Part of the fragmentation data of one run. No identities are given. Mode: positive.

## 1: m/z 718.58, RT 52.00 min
157.122  31 / 171.138  23 / 175.133  91 / 184.073  1000 / 185.077  47 / 199.169  807 / 200.173  103 / 227.200  107 / 228.204  18 / 233.175  50 / 255.231  46 / 278.285  12 / 281.247  29 / 307.263  20 / 309.278  878 / 310.282  193 / 311.292  56 / 533.187  14

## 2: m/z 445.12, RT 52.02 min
95.086  31 / 97.102  13 / 109.102  20 / 117.091  15 / 123.117  10 / 149.023  137 / 149.044  26 / 167.055  38 / 225.043  18 / 227.200  1000 / 228.204  124 / 313.273  68 / 342.995  10 / 359.028  85 / 360.029  27 / 361.025  16

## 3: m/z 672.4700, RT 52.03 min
157.122  163 / 175.133  506 / 199.111  88 / 227.200  419 / 228.203  57 / 233.174  218 / 239.236  134 / 264.268  59 / 276.269  44 / 278.284  471 / 290.283  1000 / 290.313  58 / 291.215  44 / 291.286  140 / 304.297  67 / 307.262  58 / 385.297  57 / 499.240  50

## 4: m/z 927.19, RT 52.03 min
223.063  181 / 225.042  224 / 227.201  238 / 268.977  142 / 283.263  221 / 284.266  159 / 285.009  967 / 286.010  402 / 287.007  288 / 299.061  751 / 300.062  322 / 301.059  249 / 355.070  974 / 356.070  540 / 357.068  432 / 359.028  1000 / 360.029  584 / 361.026  440

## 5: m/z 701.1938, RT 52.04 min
157.122  84 / 175.133  238 / 191.143  48 / 199.169  1000 / 200.173  130 / 227.200  97 / 233.175  100 / 278.284  33 / 290.284  31 / 299.062  32 / 307.263  81 / 309.279  985 / 310.282  258 / 383.088  35 / 604.527  115 / 605.532  56 / 681.604  35 / 699.524  36

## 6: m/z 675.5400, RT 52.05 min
157.122  96 / 175.133  253 / 199.169  749 / 200.173  102 / 227.200  271 / 228.204  56 / 233.175  127 / 255.232  239 / 256.235  46 / 264.268  95 / 278.284  720 / 279.288  98 / 283.263  1000 / 284.266  215 / 290.284  539 / 291.287  71 / 292.300  93 / 546.524  90

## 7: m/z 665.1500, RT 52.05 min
157.122  59 / 175.133  128 / 227.200  49 / 233.174  49 / 264.268  162 / 265.272  42 / 266.284  37 / 278.284  1000 / 279.287  407 / 280.291  54 / 292.299  77 / 293.303  36 / 296.294  25 / 359.028  44 / 376.252  25 / 416.147  69 / 439.205  18 / 457.265  47

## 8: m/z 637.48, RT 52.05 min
133.086  104 / 149.023  164 / 157.122  426 / 159.138  100 / 175.133  1000 / 176.136  117 / 223.064  107 / 233.175  446 / 238.253  86 / 282.279  96 / 291.216  96 / 340.357  132 / 367.268  77 / 389.249  106 / 447.292  126 / 505.335  108 / 563.375  108 / 621.419  83

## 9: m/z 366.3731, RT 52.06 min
55.055  252 / 57.071  760 / 69.071  922 / 71.086  599 / 81.070  574 / 83.086  1000 / 85.102  333 / 95.086  621 / 97.065  246 / 97.102  947 / 100.076  266 / 107.086  263 / 109.102  375 / 111.117  396 / 114.092  248 / 121.101  379 / 135.117  372 / 149.132  250

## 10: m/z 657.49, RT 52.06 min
157.122  403 / 159.138  100 / 173.117  70 / 175.133  1000 / 176.136  108 / 227.200  189 / 233.175  461 / 234.178  56 / 278.284  239 / 290.284  189 / 291.216  119 / 291.287  61 / 307.262  111 / 367.270  80 / 389.249  68 / 447.296  82 / 505.333  73 / 621.417  63

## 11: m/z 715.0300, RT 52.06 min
157.122  192 / 159.138  46 / 173.117  26 / 175.133  459 / 176.136  49 / 184.073  1000 / 185.077  26 / 225.043  27 / 227.200  192 / 233.174  230 / 234.178  29 / 291.216  56 / 307.262  86 / 309.226  31 / 367.269  32 / 505.333  28 / 621.415  30 / 679.456  34

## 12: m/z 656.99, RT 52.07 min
157.122  396 / 159.138  76 / 173.117  65 / 175.133  1000 / 176.137  102 / 227.200  228 / 233.175  465 / 234.178  57 / 251.185  63 / 278.284  399 / 279.287  69 / 290.284  356 / 291.216  110 / 291.287  70 / 307.263  102 / 309.227  65 / 328.285  61 / 367.267  64

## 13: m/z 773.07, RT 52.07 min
175.133  415 / 176.136  46 / 184.073  163 / 225.043  48 / 227.200  1000 / 228.204  193 / 233.175  200 / 291.216  48 / 299.060  50 / 307.263  462 / 308.267  135 / 309.275  37 / 349.217  32 / 355.070  42 / 359.028  47 / 365.212  87 / 587.450  38 / 599.445  39

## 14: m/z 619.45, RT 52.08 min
133.086  118 / 135.117  63 / 157.122  502 / 159.138  73 / 163.148  68 / 175.133  1000 / 176.137  115 / 227.201  316 / 233.174  441 / 234.178  65 / 291.216  77 / 307.263  94 / 309.226  76 / 340.357  60 / 367.267  41 / 563.375  61 / 572.536  59 / 617.600  60

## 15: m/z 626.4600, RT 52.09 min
149.023  165 / 157.122  383 / 175.133  1000 / 195.084  435 / 223.063  142 / 227.200  930 / 233.175  370 / 264.268  396 / 278.284  644 / 285.009  290 / 299.061  281 / 355.069  357 / 358.195  604 / 359.027  150 / 359.199  162 / 430.217  786 / 431.219  313 / 499.239  781

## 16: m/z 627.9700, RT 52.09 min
149.023  258 / 157.122  396 / 175.133  854 / 223.063  144 / 227.200  1000 / 228.204  154 / 233.175  277 / 264.268  515 / 278.284  922 / 279.287  127 / 285.009  306 / 299.061  291 / 355.070  301 / 430.217  141 / 431.220  131 / 443.177  145 / 499.239  935 / 500.242  330

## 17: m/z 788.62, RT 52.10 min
175.133  59 / 184.073  24 / 223.063  11 / 225.042  17 / 227.200  1000 / 228.204  155 / 229.207  11 / 233.174  25 / 299.061  18 / 307.263  484 / 308.266  109 / 309.275  18 / 355.070  13 / 359.027  11 / 786.534  12

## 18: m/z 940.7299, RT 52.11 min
67.055  21 / 71.086  26 / 73.029  22 / 81.070  26 / 83.086  19 / 85.102  23 / 87.044  31 / 89.060  67 / 95.086  39 / 109.101  24 / 113.060  21 / 117.091  21 / 133.086  22 / 227.200  1000 / 228.204  153 / 255.232  59 / 283.263  959 / 284.266  178

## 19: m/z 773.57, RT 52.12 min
175.133  396 / 176.136  37 / 184.073  129 / 225.043  40 / 227.200  1000 / 228.204  196 / 233.175  186 / 285.009  43 / 291.216  51 / 299.062  60 / 307.263  378 / 308.266  115 / 354.300  48 / 355.069  49 / 365.211  95 / 367.270  35 / 587.449  37 / 599.448  43

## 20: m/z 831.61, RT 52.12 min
175.133  394 / 176.136  42 / 184.073  37 / 225.043  89 / 227.200  1000 / 228.204  94 / 233.174  184 / 239.094  38 / 278.284  54 / 285.009  62 / 291.215  46 / 299.061  108 / 307.263  585 / 308.267  106 / 309.279  40 / 355.070  72 / 359.029  67 / 365.212  45

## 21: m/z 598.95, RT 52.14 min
133.086  105 / 141.066  100 / 157.122  448 / 175.133  1000 / 176.136  104 / 209.190  218 / 233.174  399 / 277.263  162 / 305.258  497 / 306.262  144 / 323.269  804 / 324.247  420 / 325.253  122 / 341.279  404 / 342.286  109 / 371.326  165 / 471.299  139 / 527.365  389

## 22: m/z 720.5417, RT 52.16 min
157.122  54 / 171.138  119 / 175.133  156 / 184.073  1000 / 185.077  64 / 199.169  538 / 200.173  108 / 227.200  61 / 233.175  79 / 255.231  56 / 307.263  50 / 309.278  576 / 310.282  186 / 311.293  188 / 312.296  46 / 549.487  183 / 550.491  80 / 551.503  58

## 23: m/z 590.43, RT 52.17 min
175.133  1000 / 176.136  126 / 219.210  163 / 227.200  99 / 233.174  403 / 238.252  165 / 247.205  91 / 250.252  287 / 265.179  694 / 291.230  109 / 367.136  154 / 423.208  117 / 479.271  887 / 480.275  239 / 535.334  140 / 544.507  98 / 572.539  198 / 573.537  197

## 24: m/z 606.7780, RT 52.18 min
133.086  82 / 139.021  104 / 157.122  262 / 175.133  568 / 193.068  92 / 195.084  597 / 196.087  76 / 233.174  236 / 302.133  103 / 343.172  217 / 357.188  144 / 358.195  1000 / 359.199  240 / 371.203  122 / 386.227  238 / 430.217  623 / 431.220  164 / 479.273  81

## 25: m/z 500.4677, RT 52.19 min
57.034  150 / 57.071  125 / 59.050  1000 / 67.055  123 / 69.071  213 / 71.086  103 / 81.070  384 / 83.086  243 / 87.045  165 / 95.086  440 / 97.102  276 / 109.102  333 / 111.117  144 / 117.091  161 / 121.101  150 / 123.117  202 / 135.117  149 / 149.132  104

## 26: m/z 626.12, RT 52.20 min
149.023  149 / 157.122  396 / 175.133  925 / 195.084  476 / 227.200  584 / 233.174  400 / 264.268  249 / 278.284  412 / 285.009  209 / 299.061  187 / 302.133  141 / 355.069  268 / 358.195  683 / 359.199  224 / 374.155  143 / 386.226  166 / 430.217  1000 / 431.219  386

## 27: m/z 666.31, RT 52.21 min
157.122  236 / 175.133  553 / 195.084  92 / 227.200  142 / 233.174  224 / 264.268  344 / 265.272  141 / 278.284  1000 / 279.287  618 / 280.291  150 / 358.197  94 / 359.028  203 / 401.123  99 / 416.147  678 / 417.150  170 / 430.217  136 / 457.264  495 / 458.267  149

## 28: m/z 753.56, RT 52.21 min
157.122  390 / 159.138  78 / 175.133  1000 / 176.136  116 / 184.073  610 / 227.200  339 / 233.174  496 / 291.216  121 / 307.263  462 / 308.266  77 / 313.273  303 / 327.288  122 / 367.267  79 / 537.488  136 / 563.503  907 / 564.506  448 / 565.516  294 / 566.521  121

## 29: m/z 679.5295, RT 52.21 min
157.122  67 / 175.133  173 / 177.073  37 / 233.175  88 / 264.268  63 / 278.284  1000 / 279.287  423 / 280.291  51 / 292.299  97 / 293.303  47 / 357.188  75 / 416.147  96 / 457.264  146 / 458.268  34 / 488.328  128 / 489.332  38 / 602.512  48 / 604.527  160

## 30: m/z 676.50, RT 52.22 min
157.122  116 / 173.132  122 / 175.133  246 / 199.169  112 / 227.200  151 / 233.175  123 / 255.232  156 / 264.268  320 / 265.272  52 / 266.283  61 / 278.284  943 / 279.287  207 / 283.263  135 / 290.284  1000 / 291.287  219 / 292.298  140 / 304.299  47 / 546.526  83

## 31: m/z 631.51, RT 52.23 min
149.023  13 / 157.122  35 / 175.133  98 / 227.200  938 / 228.204  164 / 229.207  13 / 233.175  45 / 255.232  1000 / 256.235  198 / 257.237  17 / 264.268  24 / 265.272  10 / 278.284  22 / 279.287  12

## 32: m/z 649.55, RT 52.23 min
157.122  23 / 175.133  47 / 227.200  936 / 228.204  168 / 229.206  17 / 233.174  25 / 255.231  1000 / 256.235  201 / 257.237  21 / 264.268  29 / 278.284  31 / 501.338  12 / 509.456  20

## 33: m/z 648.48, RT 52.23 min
157.122  14 / 175.133  31 / 227.200  955 / 228.204  157 / 233.174  14 / 255.231  1000 / 256.235  190 / 257.238  14 / 264.268  32 / 278.284  46 / 279.287  12 / 509.456  21 / 557.400  10

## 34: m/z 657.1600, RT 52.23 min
157.122  387 / 159.138  100 / 173.132  495 / 175.133  1000 / 176.136  108 / 227.200  261 / 233.175  487 / 234.177  87 / 278.284  362 / 290.284  436 / 291.216  112 / 291.287  129 / 307.261  110 / 309.226  85 / 357.241  111 / 518.353  103 / 654.499  433 / 655.500  341

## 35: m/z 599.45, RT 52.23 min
133.086  112 / 157.122  472 / 159.138  89 / 175.133  1000 / 176.136  117 / 209.190  125 / 233.174  461 / 277.263  94 / 291.217  85 / 305.258  281 / 306.260  102 / 309.226  85 / 323.268  476 / 324.247  244 / 341.279  227 / 447.291  88 / 471.302  86 / 527.364  209

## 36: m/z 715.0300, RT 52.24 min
157.122  401 / 159.138  101 / 175.133  1000 / 176.136  96 / 184.073  490 / 223.063  67 / 225.043  55 / 227.200  400 / 233.174  492 / 234.177  80 / 251.185  57 / 291.215  113 / 299.061  56 / 307.263  194 / 309.225  70 / 367.268  85 / 616.527  57 / 621.417  56

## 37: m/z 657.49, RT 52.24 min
157.122  374 / 159.137  84 / 173.132  515 / 174.136  82 / 175.133  1000 / 176.136  104 / 227.200  196 / 233.175  467 / 278.284  278 / 290.284  292 / 291.216  91 / 291.287  123 / 307.262  105 / 309.226  71 / 357.241  130 / 518.352  84 / 621.417  82 / 655.501  379

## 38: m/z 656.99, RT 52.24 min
157.122  433 / 159.138  119 / 173.132  532 / 175.133  1000 / 176.136  121 / 227.200  161 / 233.174  459 / 278.284  230 / 290.284  361 / 291.216  107 / 291.287  106 / 307.262  93 / 309.227  66 / 357.240  119 / 367.267  71 / 447.290  75 / 518.352  98 / 654.499  553

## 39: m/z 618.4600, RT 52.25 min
133.086  99 / 137.107  32 / 157.122  449 / 159.138  85 / 173.117  32 / 175.133  1000 / 176.136  97 / 227.200  142 / 233.174  392 / 234.177  51 / 291.216  82 / 307.262  53 / 309.227  64 / 367.267  61 / 505.336  51 / 554.534  31 / 572.540  81 / 573.544  56

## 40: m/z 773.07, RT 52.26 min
175.133  800 / 176.136  90 / 184.073  242 / 225.043  75 / 227.200  1000 / 228.203  192 / 233.175  388 / 291.217  102 / 299.060  73 / 307.263  515 / 308.266  119 / 309.227  63 / 342.299  102 / 349.216  65 / 351.196  65 / 354.300  103 / 365.211  132 / 587.450  76

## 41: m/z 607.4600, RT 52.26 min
133.086  146 / 139.021  114 / 157.122  460 / 159.138  117 / 175.133  1000 / 195.084  656 / 233.175  360 / 265.180  102 / 302.133  104 / 343.172  243 / 357.187  145 / 358.195  970 / 359.199  253 / 371.203  114 / 386.228  227 / 430.217  644 / 431.221  175 / 479.271  165

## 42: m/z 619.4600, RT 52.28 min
133.086  116 / 157.122  457 / 159.138  95 / 173.117  63 / 175.133  1000 / 176.136  108 / 227.200  284 / 233.174  440 / 251.185  60 / 255.231  65 / 291.216  81 / 307.261  77 / 309.226  69 / 389.250  52 / 447.292  67 / 505.334  77 / 563.377  64 / 572.542  70

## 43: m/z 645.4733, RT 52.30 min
157.122  90 / 175.133  224 / 176.136  29 / 184.073  51 / 195.137  28 / 227.200  919 / 233.174  96 / 255.231  1000 / 264.268  146 / 265.272  35 / 278.284  734 / 279.287  160 / 292.299  69 / 293.303  22 / 376.249  27 / 447.293  28 / 505.334  27 / 621.420  25

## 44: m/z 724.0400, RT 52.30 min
151.148  109 / 157.122  337 / 175.133  815 / 184.073  427 / 227.200  137 / 233.174  365 / 299.258  169 / 307.263  238 / 313.273  461 / 314.277  114 / 505.332  120 / 537.488  918 / 549.487  222 / 550.492  171 / 551.503  1000 / 552.506  467 / 563.375  117 / 621.419  127

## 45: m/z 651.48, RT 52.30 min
135.080  59 / 157.122  32 / 175.133  68 / 227.200  1000 / 228.204  530 / 229.207  56 / 233.174  31 / 255.231  941 / 256.235  658 / 257.237  79 / 264.268  30 / 509.457  15

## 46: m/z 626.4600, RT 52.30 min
149.023  205 / 157.122  395 / 175.133  1000 / 195.084  243 / 223.063  142 / 225.043  139 / 227.200  906 / 233.174  446 / 264.268  625 / 278.284  787 / 285.009  286 / 299.061  239 / 355.070  331 / 358.195  392 / 359.027  185 / 359.199  125 / 430.216  468 / 431.218  177

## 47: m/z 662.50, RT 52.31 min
157.122  27 / 175.133  71 / 227.200  17 / 233.174  39 / 252.268  18 / 264.268  184 / 265.272  41 / 266.284  24 / 278.284  1000 / 279.287  211 / 280.291  18 / 290.284  185 / 291.287  53 / 292.299  121 / 293.302  27 / 296.295  24 / 376.252  34 / 523.473  27

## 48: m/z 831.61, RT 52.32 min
175.133  274 / 176.137  28 / 184.073  44 / 225.042  56 / 227.200  1000 / 228.204  94 / 233.174  144 / 239.094  29 / 278.284  72 / 285.010  74 / 299.061  95 / 307.263  401 / 308.266  62 / 309.279  33 / 355.069  73 / 359.027  59 / 365.212  28 / 551.501  44

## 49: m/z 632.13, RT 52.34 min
157.122  17 / 175.133  39 / 227.200  922 / 228.204  161 / 229.207  13 / 233.174  16 / 255.232  1000 / 256.235  208 / 257.237  21

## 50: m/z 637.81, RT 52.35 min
133.086  102 / 149.023  132 / 157.122  383 / 171.101  71 / 173.133  150 / 175.133  1000 / 176.136  88 / 233.174  455 / 238.252  75 / 291.216  78 / 299.061  74 / 307.262  81 / 367.267  71 / 389.251  111 / 447.293  120 / 505.331  100 / 563.376  82 / 621.418  84

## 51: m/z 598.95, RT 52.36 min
133.086  85 / 149.023  85 / 157.122  452 / 158.126  56 / 159.138  89 / 175.133  1000 / 176.136  104 / 227.200  72 / 233.175  428 / 251.185  60 / 291.216  84 / 309.226  61 / 323.270  56 / 469.286  83 / 505.335  58 / 525.350  67 / 527.364  105 / 563.377  61

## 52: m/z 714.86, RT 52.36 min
157.122  395 / 159.138  92 / 168.078  93 / 173.117  89 / 175.133  1000 / 176.136  104 / 184.073  398 / 223.063  68 / 225.043  71 / 227.200  337 / 233.175  509 / 234.178  65 / 251.185  65 / 291.216  117 / 307.263  245 / 309.228  70 / 367.268  95 / 621.417  62

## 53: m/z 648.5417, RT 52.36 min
57.034  45 / 57.071  29 / 59.050  261 / 69.071  12 / 71.086  24 / 81.070  17 / 85.102  16 / 87.045  45 / 95.086  23 / 99.081  21 / 109.102  15 / 115.076  21 / 117.091  39 / 227.200  1000 / 228.204  144 / 255.232  998 / 256.235  183 / 257.238  20

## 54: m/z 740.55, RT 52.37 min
157.122  81 / 175.133  250 / 184.073  294 / 233.175  111 / 285.010  52 / 299.062  175 / 299.258  51 / 307.263  63 / 313.273  192 / 327.289  46 / 344.976  45 / 355.069  43 / 359.028  93 / 549.488  334 / 550.491  161 / 551.503  1000 / 552.507  469 / 553.509  88

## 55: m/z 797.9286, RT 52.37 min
167.034  444 / 175.133  1000 / 176.136  119 / 184.073  252 / 225.043  103 / 227.200  441 / 233.174  575 / 291.216  133 / 299.061  131 / 307.263  346 / 447.293  132 / 505.335  125 / 536.540  141 / 563.375  144 / 621.418  154 / 679.460  147 / 737.501  138 / 795.543  156

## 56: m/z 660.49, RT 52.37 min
140.001  12 / 157.122  30 / 173.132  37 / 174.136  18 / 175.133  92 / 233.174  40 / 264.268  299 / 265.272  51 / 278.284  1000 / 279.287  12 / 290.284  535 / 291.287  131 / 292.299  154 / 296.294  15 / 376.252  34 / 388.251  17 / 521.457  21

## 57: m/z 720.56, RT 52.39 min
173.133  12 / 175.133  14 / 184.073  1000 / 185.077  59 / 227.200  209 / 228.204  43 / 255.209  16 / 255.232  197 / 256.235  13 / 264.269  11 / 278.283  22 / 549.487  17

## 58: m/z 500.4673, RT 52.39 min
57.034  135 / 57.071  95 / 59.050  1000 / 69.071  134 / 71.086  81 / 81.070  227 / 83.086  168 / 87.045  178 / 89.060  76 / 95.086  264 / 97.102  152 / 109.102  194 / 111.117  80 / 115.076  85 / 117.091  155 / 121.101  84 / 123.117  108 / 135.117  84

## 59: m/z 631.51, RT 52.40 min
157.122  13 / 175.133  35 / 227.200  928 / 228.204  164 / 229.206  11 / 233.174  12 / 255.232  1000 / 256.235  185 / 257.237  15

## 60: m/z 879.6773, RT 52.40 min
67.055  19 / 69.071  17 / 71.086  40 / 81.071  35 / 83.086  26 / 85.102  24 / 87.045  27 / 89.060  41 / 95.086  46 / 97.102  17 / 109.102  21 / 117.091  25 / 227.200  1000 / 228.204  162 / 255.232  226 / 256.235  34 / 283.263  899 / 284.266  165

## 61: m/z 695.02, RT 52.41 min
157.122  220 / 159.138  56 / 175.133  539 / 184.073  1000 / 185.077  114 / 227.200  197 / 233.175  235 / 255.231  206 / 264.268  73 / 278.284  405 / 279.287  92 / 283.261  54 / 290.284  178 / 291.217  58 / 291.288  70 / 292.299  147 / 307.264  89 / 616.526  84

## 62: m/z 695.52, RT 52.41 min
157.122  400 / 175.133  1000 / 184.073  994 / 185.077  160 / 227.200  222 / 233.174  532 / 255.232  153 / 256.236  114 / 264.268  147 / 278.284  667 / 279.287  143 / 290.284  221 / 291.287  113 / 292.299  329 / 307.262  138 / 505.333  116 / 616.529  159 / 679.598  137

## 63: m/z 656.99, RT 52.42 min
157.122  167 / 159.117  38 / 159.138  41 / 173.132  1000 / 174.136  120 / 175.133  436 / 176.136  47 / 185.132  118 / 227.201  82 / 233.174  207 / 255.210  63 / 278.284  134 / 290.284  197 / 291.217  45 / 357.242  233 / 358.246  59 / 621.420  40 / 654.499  738

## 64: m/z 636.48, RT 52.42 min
133.086  95 / 149.023  123 / 157.122  431 / 159.138  101 / 175.133  1000 / 176.136  94 / 223.063  76 / 227.200  104 / 228.204  64 / 233.175  439 / 234.178  63 / 251.185  67 / 255.232  98 / 256.235  83 / 291.214  99 / 307.263  60 / 309.227  74 / 367.268  86

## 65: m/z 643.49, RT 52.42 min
133.086  53 / 157.122  211 / 159.138  52 / 175.133  502 / 227.200  68 / 233.174  222 / 264.268  222 / 265.271  49 / 278.284  1000 / 279.287  178 / 290.284  385 / 291.216  62 / 291.288  115 / 292.299  142 / 307.262  53 / 447.292  45 / 563.375  54 / 621.419  46

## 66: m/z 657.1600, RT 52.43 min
157.122  164 / 173.132  1000 / 174.136  146 / 175.133  367 / 176.136  37 / 185.132  100 / 227.200  85 / 233.174  160 / 255.210  59 / 278.284  131 / 290.284  198 / 291.218  37 / 291.287  44 / 357.242  246 / 358.245  58 / 447.293  38 / 654.499  541 / 655.502  391

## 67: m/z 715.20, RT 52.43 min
157.122  411 / 159.138  106 / 168.078  175 / 175.133  1000 / 176.136  105 / 184.073  782 / 227.200  470 / 233.175  461 / 234.178  78 / 251.185  77 / 283.263  59 / 291.216  116 / 307.263  243 / 367.268  67 / 425.311  60 / 505.335  77 / 621.421  73 / 679.461  66

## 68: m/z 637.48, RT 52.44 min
133.086  109 / 149.023  142 / 157.122  416 / 159.138  86 / 173.133  173 / 175.133  1000 / 176.136  96 / 223.064  102 / 233.175  447 / 238.253  83 / 282.279  77 / 291.216  75 / 307.264  85 / 309.227  77 / 447.292  84 / 505.335  81 / 563.376  83 / 621.417  87

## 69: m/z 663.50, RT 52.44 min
157.122  51 / 175.133  112 / 227.200  34 / 233.174  55 / 252.269  28 / 264.268  197 / 265.272  67 / 266.284  34 / 278.284  1000 / 279.287  237 / 280.291  23 / 290.284  85 / 291.287  81 / 292.299  129 / 293.303  36 / 296.295  28 / 376.251  31 / 523.471  36

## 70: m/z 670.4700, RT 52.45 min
156.033  82 / 157.122  319 / 175.133  1000 / 199.111  213 / 223.063  90 / 227.200  462 / 233.174  309 / 236.149  84 / 239.237  171 / 276.269  75 / 285.007  153 / 290.284  812 / 299.061  108 / 307.262  84 / 355.070  112 / 385.294  179 / 446.346  105 / 632.486  82

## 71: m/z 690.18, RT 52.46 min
157.122  76 / 175.133  218 / 184.073  1000 / 199.169  23 / 227.200  152 / 233.174  93 / 255.232  131 / 264.268  32 / 276.268  37 / 278.284  231 / 279.287  40 / 283.263  25 / 290.284  503 / 291.288  92 / 292.299  73 / 304.300  79 / 307.263  41 / 558.523  25

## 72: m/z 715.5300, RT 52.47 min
157.122  328 / 159.138  60 / 168.078  170 / 173.118  37 / 173.133  61 / 175.133  782 / 176.136  89 / 184.073  1000 / 223.064  62 / 227.200  306 / 233.174  360 / 262.252  75 / 290.284  69 / 291.216  64 / 307.263  150 / 342.200  97 / 367.268  35 / 520.299  89

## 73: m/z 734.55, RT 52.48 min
157.122  140 / 173.132  127 / 175.133  356 / 184.073  1000 / 185.077  111 / 186.077  51 / 227.200  372 / 233.175  115 / 255.232  196 / 264.268  55 / 269.247  150 / 278.284  111 / 290.284  94 / 307.263  66 / 313.274  45 / 357.243  55 / 563.506  104 / 564.508  76

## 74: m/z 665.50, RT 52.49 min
157.122  162 / 175.133  388 / 176.136  48 / 227.200  94 / 233.174  164 / 252.268  62 / 264.268  370 / 265.272  97 / 266.284  81 / 278.284  1000 / 279.287  531 / 280.291  74 / 292.299  74 / 293.303  57 / 359.028  92 / 523.471  108 / 524.474  62 / 563.375  46

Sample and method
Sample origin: Theonella swinhoei
Instrument: Q Exactive
Preparation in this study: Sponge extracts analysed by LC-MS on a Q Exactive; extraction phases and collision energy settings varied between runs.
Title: Theonella swinhoei (white chemotype)
